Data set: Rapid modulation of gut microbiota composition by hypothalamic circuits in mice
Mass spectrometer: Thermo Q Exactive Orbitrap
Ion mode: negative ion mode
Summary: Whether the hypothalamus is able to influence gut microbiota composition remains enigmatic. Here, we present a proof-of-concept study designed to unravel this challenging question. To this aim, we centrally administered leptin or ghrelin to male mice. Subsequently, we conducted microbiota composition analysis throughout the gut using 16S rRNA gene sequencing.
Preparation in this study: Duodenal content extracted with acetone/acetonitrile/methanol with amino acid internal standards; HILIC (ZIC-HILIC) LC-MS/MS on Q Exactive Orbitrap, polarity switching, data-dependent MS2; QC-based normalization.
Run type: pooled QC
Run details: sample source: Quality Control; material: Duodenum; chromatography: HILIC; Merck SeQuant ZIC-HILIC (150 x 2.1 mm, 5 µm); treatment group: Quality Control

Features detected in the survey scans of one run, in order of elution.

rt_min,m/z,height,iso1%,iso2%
14.11,140.0131,7.9e4,-,-
14.11,63.9925,6.2e4,-,-
14.11,82.9466,3.5e4,-,-
14.16,218.0787,2.6e5,-,-
14.16,91.0268,2.4e5,-,-
14.16,208.9351,1.4e5,-,-
14.16,229.0058,8.2e4,-,-
14.16,133.0186,5.9e4,-,-
14.16,232.9447,5.2e4,-,-
14.16,236.9535,5.0e4,-,-
14.16,148.9712,4.7e4,-,-
14.16,183.0050,4.2e4,-,-
14.16,183.0555,2.7e4,-,-
14.16,145.9510,2.4e4,-,-
14.21,164.8371,5.4e5,-,-
14.21,159.8797,1.2e5,-,-
14.21,191.8560,1.2e5,-,-
14.21,91.0179,1.0e5,-,-
14.21,161.8769,7.2e4,-,-
14.21,221.9033,6.5e4,-,-
14.21,94.9726,5.7e4,-,-
14.21,96.0099,5.6e4,-,-
14.21,188.9339,4.0e4,-,-
14.21,141.8690,3.8e4,-,-
14.21,160.0415,3.8e4,-,-
14.21,238.0206,3.3e4,-,-
14.27,189.8589,6.7e5,-,-
14.27,82.9724,6.2e5,-,-
14.27,129.9770,3.8e5,-,-
14.27,119.9482,1.9e5,-,-
14.27,116.0729,1.5e5,-,-
14.27,158.8477,1.4e5,-,-
14.27,102.9577,1.2e5,-,-
14.27,565.0483,1.0e5,-,-
14.27,121.9453,7.0e4,-,-
14.27,210.9321,5.4e4,-,-
14.27,162.9834,4.8e4,-,-
14.27,194.0830,4.7e4,-,-
14.27,162.0782,3.8e4,-,-
14.27,160.0448,3.8e4,-,-
14.27,249.9218,3.5e4,-,-
14.27,84.9912,3.5e4,-,-
14.27,211.9140,3.2e4,-,-
14.27,170.9453,3.0e4,-,-
14.27,165.0568,2.4e4,-,-
14.27,224.9999,2.3e4,-,-
14.32,214.8804,1.9e5,-,-
14.32,112.9386,1.8e5,-,-
14.32,169.0516,1.1e5,-,-
14.32,172.9587,1.1e5,-,-
14.32,130.9585,8.1e4,-,-
14.32,711.2228,7.1e4,-,-
14.32,216.8774,5.5e4,-,-
14.32,205.0358,5.1e4,-,-
14.32,237.9504,4.7e4,-,-
14.32,162.0571,3.8e4,-,-
14.32,281.2484,3.4e4,-,-
14.32,171.0673,3.4e4,-,-
14.32,326.9030,3.3e4,-,-
14.32,265.9503,3.0e4,-,-
14.32,196.8950,2.9e4,-,-
14.37,180.9739,1.8e5,-,-
14.37,83.0256,1.5e5,-,-
14.37,229.0058,8.1e4,-,-
14.37,185.8664,7.0e4,-,-
14.37,180.9006,5.2e4,-,-
14.37,166.8341,5.2e4,-,-
14.37,207.9192,5.1e4,-,-
14.37,233.9302,4.9e4,-,-
14.37,194.9250,4.5e4,-,-
14.37,170.8718,4.4e4,-,-
14.37,255.8222,4.3e4,-,-
14.37,104.9551,4.1e4,-,-
14.37,84.9437,3.7e4,-,-
14.37,158.9796,3.7e4,-,-
14.37,91.0979,3.6e4,-,-
14.37,181.9386,3.4e4,-,-
14.37,182.9231,3.1e4,-,-
14.37,185.0132,3.0e4,-,-
14.43,267.1458,2.4e5,-,-
14.43,182.9979,1.2e5,-,-
14.43,338.1833,1.1e5,-,-
14.43,174.0029,9.7e4,-,-
14.43,90.9881,8.7e4,-,-
14.43,248.0776,8.3e4,-,-
14.43,258.9155,7.5e4,-,-
14.43,162.9410,5.1e4,-,-
14.43,197.0229,4.1e4,-,-
14.43,144.0426,2.3e4,-,-
14.48,157.9773,1.3e5,-,-
14.48,125.0368,7.1e4,-,-
14.48,453.3048,5.2e4,-,-
14.48,113.0500,4.7e4,-,-
14.48,164.9485,3.6e4,-,-
14.48,155.8754,3.3e4,-,-
14.53,180.0676,9.9e4,-,-
14.53,189.9324,8.7e4,-,-
14.53,400.2789,8.1e4,-,-
14.53,81.9786,5.1e4,-,-
14.53,85.0299,3.4e4,-,-
14.59,130.0885,5.7e5,-,-
14.59,115.0049,4.2e5,-,-
14.59,148.0450,3.3e5,-,-
14.59,179.0571,2.6e5,-,-
14.59,219.0150,2.6e5,-,-
14.59,218.9648,2.0e5,-,-
14.59,123.0627,1.5e5,-,-
14.59,126.0321,1.4e5,-,-
14.59,88.0412,1.3e5,-,-
14.59,173.0100,1.2e5,-,-
14.59,220.0328,9.8e4,-,-
14.59,143.0361,7.7e4,-,-
14.59,423.2752,7.6e4,-,-
14.59,91.9908,7.4e4,-,-
14.59,220.9627,7.4e4,-,-
14.59,72.9933,6.8e4,-,-
14.59,181.0727,5.8e4,-,-
14.59,507.1178,5.8e4,-,-
14.59,103.0048,5.7e4,-,-
14.59,295.2278,5.7e4,-,-
14.59,172.0989,5.6e4,-,-
14.59,73.0296,5.5e4,-,-
14.59,174.0418,5.5e4,-,-
14.59,160.0625,4.7e4,-,-
14.59,156.0677,4.4e4,-,-
14.64,161.0466,7.1e5,6,5
14.64,134.0484,7.0e5,6,-
14.64,209.0672,6.6e5,12,-
14.64,411.1304,5.6e5,10,-
14.64,158.0581,3.6e5,-,-
14.64,193.0361,3.5e5,-,-
14.64,218.0360,2.8e5,-,-
14.64,147.0310,1.9e5,-,-
14.64,239.0775,1.7e5,-,-
14.64,197.0675,1.7e5,-,-
14.64,144.0314,1.5e5,-,-
14.64,146.0293,1.4e5,-,-
14.64,594.1960,1.4e5,-,-
14.64,151.0623,1.3e5,-,-
14.64,274.0694,1.2e5,-,-
14.64,124.0416,1.1e5,-,-
14.64,479.1175,1.1e5,-,-
14.64,317.0101,1.0e5,-,-
14.64,154.9998,9.0e4,-,-
14.64,177.0414,8.8e4,-,-
14.64,280.0355,8.7e4,-,-
14.64,208.0831,7.4e4,-,-
14.64,140.0365,6.5e4,-,-
14.64,255.0096,5.4e4,-,-
14.64,144.0466,5.1e4,-,-
14.64,108.0436,5.1e4,-,-
14.64,192.0675,4.8e4,-,-
14.64,127.0527,4.4e4,-,-
14.64,223.0464,3.9e4,-,-
14.64,272.0901,3.9e4,-,-
14.64,199.0728,3.7e4,-,-
14.64,227.1407,3.3e4,-,-
14.64,185.0574,2.9e4,-,-
14.69,122.9866,1.2e5,-,-
14.69,133.0207,7.0e4,-,-
14.69,428.1202,6.9e4,-,-
14.69,306.0413,4.6e4,-,-
14.69,229.0617,3.5e4,-,-
14.69,141.0206,3.4e4,-,-
14.69,98.0256,3.2e4,-,-
14.75,135.0197,1.1e5,-,-
14.75,73.9707,3.2e4,-,-
14.75,173.0828,2.7e4,-,-
14.80,267.1459,2.7e5,-,-
14.80,296.0516,2.2e5,-,-
14.80,143.0724,5.0e4,-,-
14.80,157.0517,2.7e4,-,-
14.85,68.9958,3.7e5,-,-
14.85,245.0544,3.2e5,-,-
14.85,149.0480,1.3e5,-,-
14.85,313.0418,5.3e4,-,-
14.85,310.9319,5.0e4,-,-
14.85,311.2228,4.7e4,-,-
14.85,139.0524,3.3e4,-,-
14.90,253.1306,1.9e5,-,-
14.90,155.0474,1.1e5,-,-
14.90,192.0344,7.8e4,-,-
14.90,329.2194,6.4e4,-,-
14.90,286.0228,4.3e4,-,-
14.90,229.1560,3.4e4,-,-
14.90,118.0061,3.4e4,-,-
14.96,182.9829,1.3e5,-,-
14.96,372.2253,1.2e5,-,-
14.96,137.0466,3.6e4,-,-
15.01,280.0260,2.3e5,-,-
15.01,399.9758,1.0e5,-,-
15.01,348.0137,6.8e4,-,-
15.07,174.9383,6.2e5,-,-
15.07,98.9568,6.2e5,-,-
15.07,314.8766,3.0e5,-,-
15.07,377.9935,2.9e5,-,-
15.07,336.8586,1.8e5,-,-
15.07,124.9852,1.4e5,-,-
15.07,232.9317,1.4e5,28,-
15.07,98.9653,1.2e5,-,-
